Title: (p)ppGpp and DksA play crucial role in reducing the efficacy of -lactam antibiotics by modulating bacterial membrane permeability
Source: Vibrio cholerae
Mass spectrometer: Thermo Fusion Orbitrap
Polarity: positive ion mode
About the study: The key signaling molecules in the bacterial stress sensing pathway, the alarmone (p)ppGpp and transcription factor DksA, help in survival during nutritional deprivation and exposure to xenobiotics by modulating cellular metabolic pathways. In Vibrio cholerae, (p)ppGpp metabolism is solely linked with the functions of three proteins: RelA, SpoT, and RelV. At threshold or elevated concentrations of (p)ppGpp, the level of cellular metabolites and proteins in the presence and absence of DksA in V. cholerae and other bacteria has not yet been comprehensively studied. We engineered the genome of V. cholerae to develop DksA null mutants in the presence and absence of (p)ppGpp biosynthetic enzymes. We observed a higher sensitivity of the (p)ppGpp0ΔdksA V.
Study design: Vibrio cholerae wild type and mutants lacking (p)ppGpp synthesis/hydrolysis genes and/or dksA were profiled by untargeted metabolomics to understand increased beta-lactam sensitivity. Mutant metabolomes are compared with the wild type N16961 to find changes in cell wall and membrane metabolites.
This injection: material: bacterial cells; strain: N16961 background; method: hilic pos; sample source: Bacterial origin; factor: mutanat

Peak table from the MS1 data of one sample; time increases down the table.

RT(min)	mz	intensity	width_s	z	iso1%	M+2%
0.16	448.588	4.5e3	18	-	-	-
0.19	425.663	5.4e3	30	-	-	-
0.19	752.333	5.1e3	39	-	-	-
0.22	499.596	6.3e3	46	-	-	-
0.22	306.300	5.7e3	34	-	-	-
0.22	374.656	4.6e3	12	-	-	-
0.22	553.560	4.4e3	16	-	-	-
0.25	359.206	4.5e3	12	-	-	-
0.28	222.796	5.1e3	19	-	-	-
0.28	930.274	4.6e3	30	-	-	-
0.31	813.720	6.0e3	37	-	-	-
0.34	318.879	5.9e3	41	-	-	-
0.34	151.097	5.7e3	35	-	-	-
0.37	388.731	5.2e3	9	-	-	-
0.40	304.300	6.0e3	32	-	-	-
0.40	953.201	5.3e3	37	-	-	-
0.43	300.202	7.6e3	28	-	-	-
0.43	172.153	6.8e3	35	-	-	-
0.43	933.308	5.9e3	16	-	-	-
0.43	192.175	4.5e3	43	-	-	-
0.43	124.923	4.3e3	37	-	-	-
0.46	116.071	4.9e3	14	-	-	-
0.49	269.211	5.2e3	25	-	-	-
0.49	131.118	4.9e3	21	-	-	-
0.52	659.440	5.8e3	35	-	-	-
0.55	606.465	5.0e3	21	-	-	-
0.55	226.159	4.9e3	25	-	-	-
0.55	221.138	4.9e3	50	-	-	-
0.57	200.184	4.4e3	32	-	-	-
0.57	612.182	4.4e3	23	-	-	-
0.57	967.178	4.4e3	18	-	-	-
0.57	538.163	4.3e3	32	-	-	-
0.60	555.557	6.0e3	25	-	-	-
0.60	205.086	5.7e3	23	-	-	-
0.60	902.393	4.7e3	12	-	-	-
0.60	322.180	4.6e3	14	-	-	-
0.60	897.437	4.5e3	21	-	-	-
0.63	133.086	5.7e3	18	-	-	-
0.63	403.233	5.4e3	18	-	-	-
0.63	314.799	5.3e3	23	-	-	-
0.63	388.731	4.8e3	11	-	-	-
0.63	760.220	4.7e3	39	-	-	-
0.63	296.729	4.6e3	18	-	-	-
0.63	274.246	4.3e3	28	-	-	-
0.66	915.336	5.2e3	18	-	-	-
0.66	331.762	4.4e3	18	-	-	-
0.69	680.397	6.5e3	14	-	-	-
0.69	712.345	5.4e3	39	-	-	-
0.69	141.913	5.4e3	27	-	-	-
0.69	447.242	4.9e3	23	-	-	-
0.69	873.478	4.3e3	28	-	-	-
0.72	870.520	7.1e3	12	-	-	-
0.72	933.308	5.2e3	11	-	-	-
0.72	553.369	4.6e3	35	-	-	-
0.72	207.159	4.6e3	37	-	-	-
0.72	118.123	4.4e3	14	-	-	-
0.75	343.225	6.7e3	12	-	-	-
0.75	567.537	5.2e3	11	-	-	-
0.75	139.050	5.1e3	14	-	-	-
0.75	400.641	5.0e3	12	-	-	-
0.75	134.063	4.7e3	25	-	-	-
0.75	118.094	4.3e3	43	-	-	-
0.78	72.081	5.5e3	39	-	-	-
0.78	99.081	5.4e3	21	-	-	-
0.78	399.251	4.5e3	44	-	-	-
0.81	702.413	6.1e3	12	-	-	-
0.84	668.074	5.5e4	5	-	-	-
0.87	477.043	3.6e4	5	-	-	-
0.90	663.454	5.3e4	9	1	43	-
0.90	327.100	4.9e4	7	-	-	-
0.90	672.343	3.9e4	7	-	-	-
0.90	583.305	3.7e4	7	-	-	-
0.90	373.121	3.1e4	5	-	-	-
0.90	563.207	2.7e4	9	-	-	-
0.90	383.269	1.6e4	7	-	-	-
0.93	592.373	5.1e4	7	-	-	-
0.93	749.544	4.7e4	7	-	-	-
0.93	408.369	4.0e4	7	-	-	-
0.93	509.255	3.6e4	7	-	-	-
0.93	519.179	3.1e4	9	-	-	-
0.93	443.305	3.1e4	7	-	-	-
0.93	539.276	2.9e4	7	-	-	-
0.93	576.378	2.2e4	7	-	-	-
0.93	375.079	1.9e4	11	-	-	-
0.93	457.321	1.8e4	7	-	-	-
0.93	553.281	1.7e4	7	-	-	-
0.96	732.518	4.2e4	7	-	-	-
0.96	779.555	3.9e4	9	1	52	-
0.96	636.399	3.1e4	7	-	-	-
0.96	770.474	3.0e4	7	-	-	-
0.99	741.467	4.5e4	7	-	-	-
0.99	771.480	4.3e4	7	-	-	-
0.99	935.644	4.1e4	5	-	-	-
0.99	777.539	3.4e4	7	-	-	-
0.99	519.441	2.9e4	7	-	-	-
0.99	311.258	2.5e4	7	-	-	-
0.99	797.490	2.0e4	7	-	-	-
0.99	770.501	1.3e4	7	-	-	-
1.02	797.414	4.8e4	9	-	-	-
1.02	795.397	4.2e4	7	1	45	-
